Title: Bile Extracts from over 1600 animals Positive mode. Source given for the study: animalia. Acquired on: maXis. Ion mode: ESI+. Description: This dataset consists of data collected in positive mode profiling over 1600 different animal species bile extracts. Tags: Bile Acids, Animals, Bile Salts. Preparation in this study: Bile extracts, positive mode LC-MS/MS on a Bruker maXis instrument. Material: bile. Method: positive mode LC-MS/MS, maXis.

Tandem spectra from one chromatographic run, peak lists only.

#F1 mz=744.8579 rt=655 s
<pre>
200.9526   100%
270.9773   31%
336.9261   30%
226.9507   30%
135.0023   12%
404.9040   9%
158.9500   7%
201.9538   5%
158.9712   4%
294.9445   4%
265.9678   4%
362.9451   4%
362.9135   4%
472.9049   4%
340.9637   4%
268.9912   3%
405.9167   3%
430.9146   3%
271.9843   3%
379.8724   3%
474.8592   3%
174.9312   3%
269.9788   3%
362.8812   3%
197.0071   3%
743.0175   3%
158.8842   3%
243.8989   3%
406.9487   3%
</pre>

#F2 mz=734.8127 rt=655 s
<pre>
226.9545   100%
158.9654   31%
362.9243   11%
200.9582   8%
430.9266   6%
227.9521   6%
226.9093   6%
135.0036   6%
256.9669   5%
216.9165   4%
218.9702   3%
326.8861   3%
294.9320   3%
176.0670   3%
263.0879   3%
392.8839   3%
276.9751   3%
395.2655   3%
460.8667   3%
132.9551   2%
270.9680   2%
274.9141   2%
</pre>

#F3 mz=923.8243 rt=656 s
<pre>
226.9525   100%
362.9258   26%
243.9442   14%
447.9125   11%
430.9138   11%
311.9177   10%
312.0443   9%
379.9069   9%
158.9533   9%
200.9582   9%
294.9386   7%
310.9303   7%
379.9868   6%
352.8967   6%
378.9172   6%
853.6475   5%
362.8332   5%
583.8127   5%
404.9057   5%
380.9583   5%
256.9695   4%
744.8517   4%
378.0596   4%
308.9484   4%
310.9048   4%
583.8610   4%
224.9668   4%
310.9747   4%
519.1541   4%
498.8960   4%
608.8863   4%
</pre>

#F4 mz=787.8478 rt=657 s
<pre>
226.9543   100%
243.9422   26%
158.9647   22%
200.9592   18%
379.9166   15%
244.9789   13%
362.9289   12%
312.0416   12%
362.8844   11%
378.9172   10%
430.9142   9%
448.9435   8%
336.9165   8%
174.9519   8%
216.9245   7%
242.9366   7%
311.9953   7%
243.9120   7%
446.9560   7%
175.9578   7%
469.1599   6%
468.9829   6%
430.8643   6%
134.9953   6%
176.0639   6%
498.8613   6%
450.1460   6%
270.9811   6%
472.9113   6%
447.8872   5%
256.9173   5%
416.9701   5%
</pre>

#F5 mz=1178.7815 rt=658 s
<pre>
430.9154   100%
226.9543   62%
362.9296   56%
498.9041   44%
566.8892   40%
702.8725   32%
634.8762   28%
702.8395   21%
838.8441   15%
770.8355   13%
362.8824   12%
499.8964   11%
158.9681   8%
294.9525   7%
431.9252   7%
634.7917   7%
226.9029   6%
294.9244   6%
838.6837   6%
422.8920   6%
363.9326   6%
567.9005   6%
129.9841   6%
634.7412   6%
499.8652   5%
362.8471   5%
226.8535   5%
703.8798   5%
704.8722   5%
705.4878   5%
297.9606   5%
771.8322   5%
272.0575   5%
772.8519   5%
1042.7841   5%
973.0736   4%
</pre>

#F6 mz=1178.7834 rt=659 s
<pre>
226.9537   100%
430.9175   98%
498.8942   50%
362.9247   43%
566.8945   39%
634.8807   35%
702.8649   26%
498.8613   22%
770.8693   20%
770.7932   12%
838.8412   11%
499.8900   11%
158.9655   10%
294.9367   10%
566.8140   9%
634.8009   8%
568.8936   8%
500.9214   8%
227.9556   8%
635.8912   7%
472.8925   7%
431.9201   6%
432.9268   6%
702.7437   6%
906.8126   6%
338.9508   6%
431.8453   6%
269.9869   5%
567.8502   5%
437.9026   5%
605.9220   5%
703.8414   5%
567.8875   5%
770.5136   5%
787.8484   5%
</pre>

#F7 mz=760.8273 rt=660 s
<pre>
226.9503   100%
216.9254   38%
200.9589   22%
158.9647   17%
270.9783   16%
362.9335   14%
352.9006   10%
135.0065   9%
284.9983   9%
336.9243   9%
284.9134   8%
430.9042   7%
227.9545   7%
354.8852   7%
421.8892   7%
218.9196   7%
294.9376   6%
472.8941   6%
420.8747   6%
294.9597   6%
218.9838   6%
353.9093   5%
404.9012   5%
150.9954   4%
233.1346   4%
478.1242   4%
354.0606   4%
285.9365   4%
</pre>

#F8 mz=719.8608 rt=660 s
<pre>
226.9513   100%
243.9428   29%
158.9677   29%
200.9516   20%
430.9167   15%
227.9589   12%
176.0695   12%
379.8936   9%
216.9241   8%
294.9291   8%
174.9579   7%
158.9422   7%
362.9144   6%
175.0275   6%
312.0350   6%
313.0410   6%
243.8890   5%
280.9136   5%
244.9798   5%
311.9995   5%
244.0360   5%
158.9115   5%
</pre>

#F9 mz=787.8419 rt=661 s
<pre>
226.9519   100%
158.9665   17%
362.9238   16%
244.9719   15%
243.9398   14%
200.9535   11%
430.9112   11%
294.9335   10%
226.9106   8%
175.9485   8%
176.0571   8%
242.9321   7%
336.9346   7%
447.8830   7%
244.0569   6%
315.9627   6%
200.9345   5%
177.0662   5%
297.1634   5%
311.9244   5%
341.2055   5%
</pre>

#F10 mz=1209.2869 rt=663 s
<pre>
1209.2928   100%
1207.2970   97%
226.9520   63%
430.9062   43%
362.9275   23%
1207.1655   23%
158.9652   21%
702.8525   14%
566.8712   14%
498.8852   14%
770.7896   9%
356.0740   9%
634.8767   8%
359.0326   8%
430.8112   8%
167.0583   7%
906.8079   7%
437.1867   7%
431.9083   6%
770.8718   6%
298.9658   6%
226.9062   6%
668.7142   6%
200.9481   6%
804.8377   5%
702.7827   5%
474.9539   5%
515.9518   5%
515.8915   5%
227.9357   5%
838.8218   5%
362.9879   5%
802.8154   5%
464.0092   5%
504.1009   5%
703.9129   5%
</pre>

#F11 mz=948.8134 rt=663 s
<pre>
226.9524   100%
270.9694   49%
336.9221   36%
200.9512   34%
404.9183   26%
472.9071   19%
474.9420   18%
158.9640   15%
294.9353   10%
362.9236   10%
269.9898   10%
540.8724   10%
268.9218   10%
498.9120   10%
472.8643   8%
406.9460   8%
430.9003   7%
431.9256   7%
634.8912   7%
566.8566   6%
498.8716   6%
326.9355   6%
378.9311   6%
268.9561   5%
269.9606   5%
406.9091   5%
150.9774   5%
226.8908   5%
408.8343   5%
</pre>

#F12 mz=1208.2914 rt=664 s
<pre>
1208.2839   100%
226.9530   70%
430.9105   51%
362.9254   37%
566.8781   24%
702.8622   22%
498.9031   20%
158.9642   19%
702.8317   16%
437.1862   10%
634.8856   10%
703.8865   10%
429.0975   9%
357.0548   8%
488.8730   8%
239.0886   8%
361.0268   8%
770.8362   8%
227.9570   8%
355.0407   8%
432.0682   7%
431.0732   7%
634.8305   7%
540.8964   7%
803.8265   7%
770.7603   7%
906.8858   7%
689.8893   7%
456.8767   7%
</pre>

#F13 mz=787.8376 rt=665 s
<pre>
226.9514   100%
158.9678   19%
362.9295   17%
243.9415   16%
312.0187   15%
200.9509   13%
379.9166   11%
311.9280   9%
447.8791   7%
135.0000   7%
176.0699   6%
270.9809   6%
246.0117   6%
174.9560   6%
356.0631   6%
309.1666   5%
355.0731   5%
487.2021   5%
516.9443   5%
336.9158   5%
294.9405   5%
498.8940   5%
259.0804   4%
310.9321   4%
156.9400   4%
329.2334   4%
</pre>

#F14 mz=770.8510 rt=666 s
<pre>
226.9509   100%
158.9646   19%
362.9257   18%
430.9090   7%
294.9399   5%
227.9553   3%
</pre>

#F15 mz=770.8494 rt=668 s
<pre>
226.9518   100%
158.9661   16%
362.9258   13%
294.9405   8%
430.9114   8%
227.9509   3%
</pre>

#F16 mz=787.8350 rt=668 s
<pre>
226.9528   100%
158.9643   24%
243.9391   16%
200.9540   11%
270.9760   8%
312.0493   8%
430.9091   8%
176.0665   8%
362.9144   7%
447.9016   7%
378.8973   6%
379.8962   6%
310.9244   6%
336.9198   5%
311.0047   5%
244.9698   4%
158.9361   4%
314.0216   4%
160.0122   4%
175.9579   4%
311.9479   4%
448.8400   4%
238.0126   4%
378.9832   4%
</pre>

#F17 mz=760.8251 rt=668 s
<pre>
226.9507   100%
200.9512   22%
420.8872   15%
218.9255   15%
284.9059   15%
216.9156   14%
352.8977   14%
362.9140   12%
270.9756   11%
176.0635   10%
406.9474   10%
158.9669   9%
430.8972   9%
286.0410   8%
149.0215   8%
227.9536   8%
336.9355   8%
399.2249   7%
407.9325   6%
243.9498   6%
217.9375   6%
198.9650   6%
294.9292   6%
353.9160   5%
489.9072   5%
422.8789   5%
286.9865   5%
298.0153   5%
556.8134   5%
</pre>

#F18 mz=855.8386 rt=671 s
<pre>
226.9509   100%
243.9457   25%
158.9662   20%
362.9293   16%
430.9184   14%
311.9256   11%
200.9554   11%
270.9827   10%
294.9454   9%
336.9258   9%
311.0037   9%
362.8806   9%
310.9302   9%
378.9047   9%
447.9074   8%
227.9601   8%
447.8423   7%
244.9799   6%
380.9293   6%
314.9835   6%
363.9344   6%
446.8915   6%
392.8913   5%
448.0328   5%
270.9570   5%
448.9232   5%
325.2059   5%
312.0366   5%
851.6719   5%
267.0708   5%
</pre>

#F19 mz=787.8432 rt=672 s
<pre>
226.9514   100%
200.9534   27%
158.9684   21%
243.9417   21%
362.9277   15%
430.8758   11%
135.0007   11%
294.9391   11%
226.9110   11%
430.9130   9%
270.9760   9%
312.0566   9%
244.9739   8%
268.9681   7%
312.0287   7%
244.9246   7%
336.9295   7%
310.9325   7%
311.0013   7%
327.2355   6%
175.9527   6%
784.5525   6%
649.0139   6%
200.9113   6%
379.9211   6%
578.7903   6%
433.8534   5%
158.9469   5%
95.0868   5%
404.8548   5%
</pre>

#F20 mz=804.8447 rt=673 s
<pre>
226.9523   100%
362.9287   32%
430.9182   21%
294.9388   12%
158.9669   10%
462.8805   6%
200.9514   5%
498.9043   5%
702.8658   5%
243.9446   5%
430.8760   5%
566.8672   5%
227.9511   4%
362.8672   4%
327.0091   4%
498.8572   4%
270.9892   4%
602.3236   3%
336.9255   3%
352.9047   3%
634.9009   3%
326.8925   3%
464.9071   3%
592.7985   3%
431.9221   3%
</pre>

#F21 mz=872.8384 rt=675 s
<pre>
226.9509   100%
430.9103   50%
362.9250   35%
294.9329   17%
566.8961   12%
498.8938   10%
158.9738   9%
363.9242   9%
200.9506   8%
270.9916   7%
488.8740   6%
566.8271   6%
532.8637   5%
227.9555   5%
162.0537   5%
634.8807   5%
243.9346   5%
136.0735   5%
431.9266   5%
598.8644   5%
296.9926   5%
432.9123   5%
572.5050   4%
396.9148   4%
415.9062   4%
464.9016   4%
226.8916   4%
323.9469   4%
870.4722   4%
330.9918   4%
</pre>

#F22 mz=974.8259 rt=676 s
<pre>
226.9540   100%
362.9261   55%
430.9131   40%
294.9406   16%
498.9070   15%
566.8882   10%
158.9636   8%
227.9582   6%
634.8451   4%
702.8690   4%
362.8150   3%
363.9209   3%
294.8848   2%
226.8913   2%
499.9122   2%
</pre>

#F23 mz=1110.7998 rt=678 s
<pre>
430.9142   100%
362.9263   66%
226.9539   61%
498.9041   48%
566.8909   31%
294.9391   18%
634.8833   13%
702.8715   13%
158.9647   11%
362.8742   10%
227.9592   8%
838.8550   7%
431.9204   7%
567.9247   6%
430.7052   5%
906.8657   5%
420.8811   5%
499.9152   4%
296.9378   4%
566.7273   4%
635.8995   4%
226.8979   4%
364.9263   4%
702.6888   3%
634.7111   3%
244.0637   3%
</pre>

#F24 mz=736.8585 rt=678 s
<pre>
226.9522   100%
158.9666   25%
362.9273   22%
430.9147   15%
294.9417   12%
200.9580   10%
270.9873   7%
135.0061   5%
227.9561   5%
270.9199   5%
363.9128   5%
498.9085   5%
464.9196   4%
326.9460   4%
396.9005   4%
566.8791   3%
432.9129   3%
461.9906   3%
468.1466   3%
498.8804   3%
352.8763   3%
506.0473   3%
600.1575   3%
669.4290   3%
133.9887   3%
324.8673   3%
330.1767   3%
</pre>

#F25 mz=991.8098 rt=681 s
<pre>
226.9536   100%
362.9175   38%
430.9187   32%
243.9439   19%
447.9063   17%
158.9649   15%
379.9181   14%
216.9304   13%
312.0485   13%
430.8599   9%
200.9522   8%
270.9764   8%
294.9427   8%
649.1959   8%
498.8921   8%
406.9376   7%
447.8459   7%
514.9056   7%
634.8936   7%
380.9167   6%
243.9150   6%
276.9377   6%
354.0222   6%
310.9349   6%
227.9261   6%
311.9164   6%
720.9451   6%
360.9528   6%
448.9322   5%
309.9981   5%
595.8647   5%
838.8188   5%
</pre>

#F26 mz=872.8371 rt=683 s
<pre>
226.9495   100%
362.9187   36%
430.9054   27%
294.9377   17%
158.9666   14%
498.9098   11%
634.8779   9%
135.0035   8%
432.9202   7%
566.8812   7%
363.9279   6%
336.9339   6%
406.9203   5%
702.8588   5%
227.9571   5%
770.8394   4%
392.8844   4%
398.9388   4%
327.2017   4%
244.9789   4%
226.8773   4%
422.8100   4%
499.9097   4%
352.9077   4%
462.9394   4%
474.7275   4%
736.8792   4%
431.9160   4%
375.8837   3%
422.9500   3%
463.2425   3%
</pre>

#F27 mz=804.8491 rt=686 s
<pre>
226.9523   100%
362.9243   22%
430.9080   17%
294.9425   15%
498.8920   13%
270.9809   7%
158.9671   7%
227.9618   7%
670.6092   5%
200.9491   5%
362.8857   5%
243.9353   4%
430.8435   4%
228.9566   3%
226.8346   3%
532.9088   3%
162.0566   3%
256.9545   3%
160.0338   3%
243.9028   3%
624.8206   3%
</pre>

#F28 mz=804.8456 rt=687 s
<pre>
226.9523   100%
362.9259   46%
430.9075   23%
158.9637   21%
294.9382   13%
670.6127   9%
200.9422   8%
498.9084   8%
256.9486   8%
394.9803   6%
430.8325   6%
228.9547   5%
464.9519   4%
531.8737   4%
566.8648   4%
671.6338   4%
634.8529   4%
431.9248   4%
134.9988   3%
393.1908   3%
176.0638   3%
</pre>

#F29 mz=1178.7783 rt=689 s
<pre>
430.9159   100%
226.9534   77%
498.9038   65%
566.8904   40%
362.9243   39%
702.8707   31%
634.8804   29%
294.9414   15%
770.8425   15%
158.9652   14%
906.8116   12%
634.8283   11%
608.8646   9%
135.0010   8%
838.7929   7%
270.9758   7%
430.7805   7%
568.9161   7%
499.9008   6%
363.9214   6%
567.8937   6%
704.8824   6%
719.8810   6%
636.8936   6%
431.9442   6%
438.1558   5%
557.8531   5%
634.9495   5%
352.8817   5%
770.7294   5%
498.8225   5%
772.8392   5%
437.2042   5%
443.9698   5%
838.7456   5%
</pre>

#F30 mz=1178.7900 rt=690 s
<pre>
430.9109   100%
226.9503   97%
362.9301   63%
498.9027   63%
566.8938   55%
702.8608   39%
634.8860   22%
770.8631   17%
838.8397   12%
770.8299   11%
294.9418   11%
227.9628   9%
770.7889   9%
635.8726   8%
270.9706   8%
363.9173   8%
447.8957   8%
158.9694   8%
906.8286   8%
567.9126   7%
702.7739   6%
472.8887   6%
702.7374   6%
432.9169   6%
488.8894   5%
362.8561   5%
430.8068   5%
566.7930   5%
568.9006   5%
771.8367   5%
613.9196   5%
314.0072   5%
298.0142   5%
</pre>

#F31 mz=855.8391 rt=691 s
<pre>
226.9527   100%
362.9213   25%
447.9065   15%
270.9802   14%
312.0441   13%
243.9303   12%
158.9632   11%
311.9284   10%
430.9124   9%
227.9529   9%
294.9250   9%
498.9049   7%
244.9672   6%
378.9208   6%
337.9330   5%
308.9677   5%
311.0186   5%
265.9526   5%
432.9162   5%
200.9301   5%
270.9357   5%
378.9941   4%
310.0051   4%
242.9395   4%
634.8499   4%
363.9221   4%
465.2072   4%
299.1225   4%
368.9605   4%
787.6450   4%
255.0143   4%
319.2229   4%
</pre>

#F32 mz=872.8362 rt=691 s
<pre>
226.9536   100%
362.9281   42%
430.9078   36%
158.9657   18%
430.8623   12%
498.8911   12%
566.8913   11%
294.9359   9%
462.8743   9%
379.9150   9%
634.8743   9%
298.0185   7%
135.0051   7%
461.8928   7%
702.8717   7%
532.9938   6%
464.8918   6%
394.9630   6%
670.6157   6%
362.8223   5%
431.9156   5%
556.8464   5%
431.8864   5%
</pre>

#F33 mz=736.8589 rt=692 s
<pre>
226.9534   100%
362.9235   28%
430.9060   16%
158.9650   15%
670.6149   14%
294.9367   9%
227.9623   8%
634.8726   5%
566.9094   5%
228.9584   4%
270.9692   4%
671.5854   4%
135.0082   4%
397.2288   4%
200.9509   3%
123.9461   3%
401.0015   3%
</pre>

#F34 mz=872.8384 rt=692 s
<pre>
226.9536   100%
362.9271   21%
158.9644   21%
430.9163   14%
227.9625   10%
566.9035   7%
294.9391   7%
270.9747   7%
311.9344   4%
396.9376   4%
306.8921   4%
159.9736   4%
288.0875   4%
362.8734   3%
634.8885   3%
498.8947   3%
243.9492   3%
336.9166   3%
404.9109   3%
364.9421   3%
529.8853   3%
239.1229   3%
313.0036   3%
</pre>

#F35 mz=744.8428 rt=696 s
<pre>
200.9523   100%
226.9521   58%
270.9770   51%
336.9251   35%
135.0026   30%
265.9654   9%
404.9002   8%
202.9548   8%
158.9660   7%
362.9252   7%
175.0171   7%
268.9377   6%
268.9600   6%
269.9960   6%
270.9324   6%
293.0565   5%
702.8740   5%
538.9304   5%
447.9200   5%
162.0229   5%
430.8935   5%
</pre>

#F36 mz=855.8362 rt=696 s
<pre>
226.9508   100%
294.9375   16%
243.9378   16%
362.9177   15%
158.9659   13%
447.8895   12%
430.9128   11%
176.0691   9%
379.9122   8%
380.9463   7%
362.8760   7%
311.0126   6%
312.0424   6%
227.9353   5%
226.8932   5%
312.0723   5%
456.9012   5%
313.0135   4%
515.8878   4%
313.9812   4%
460.8733   4%
244.9843   4%
311.9874   4%
378.9146   4%
200.9542   4%
517.0285   4%
270.9807   4%
329.1862   4%
530.8486   4%
</pre>

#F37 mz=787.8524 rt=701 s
<pre>
226.9536   100%
243.9408   24%
362.9283   21%
158.9652   17%
294.9385   10%
312.0448   9%
200.9509   8%
378.9453   8%
270.9843   7%
447.8954   7%
135.0019   6%
311.9445   6%
308.9772   6%
430.9156   5%
313.1780   4%
379.8405   4%
379.9170   4%
490.8231   4%
402.0517   4%
421.9109   4%
311.0025   4%
383.1781   4%
</pre>

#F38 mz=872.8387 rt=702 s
<pre>
226.9502   100%
362.9225   37%
430.9161   27%
158.9645   25%
498.8949   21%
270.9832   13%
200.9552   8%
336.9266   8%
396.9279   8%
474.9387   7%
226.8961   7%
363.9269   7%
294.9302   6%
328.9189   5%
227.9549   5%
461.8814   5%
770.8336   5%
185.9488   4%
377.2207   4%
501.8561   4%
532.9449   4%
310.9996   4%
138.0276   4%
732.9990   4%
431.9159   4%
601.1793   4%
381.9686   4%
703.8596   4%
634.8669   4%
106.9705   4%
</pre>

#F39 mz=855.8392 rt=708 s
<pre>
226.9535   100%
243.9441   25%
158.9661   24%
430.9105   19%
362.9268   19%
312.0394   11%
228.9614   10%
294.9357   8%
336.9277   8%
379.9088   7%
226.8774   7%
270.9776   6%
447.9022   6%
311.9294   6%
634.8748   6%
294.9151   5%
311.0142   5%
129.9870   5%
378.9834   5%
447.0314   5%
244.9900   5%
556.8391   5%
200.9563   5%
431.9057   5%
515.8744   4%
447.8640   4%
</pre>

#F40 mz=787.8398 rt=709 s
<pre>
226.9546   100%
243.9438   26%
362.9286   16%
158.9687   16%
379.9141   14%
200.9546   12%
312.0445   10%
176.0664   9%
447.9005   8%
336.9310   7%
162.0539   7%
311.9380   7%
174.9554   6%
270.9850   6%
294.9527   6%
228.9627   5%
312.0199   5%
430.9155   5%
134.9938   5%
268.9384   5%
362.8867   4%
294.9329   4%
460.8662   4%
244.9766   4%
618.5512   4%
175.0357   4%
226.8634   4%
281.0362   4%
296.0121   4%
585.0167   4%
</pre>
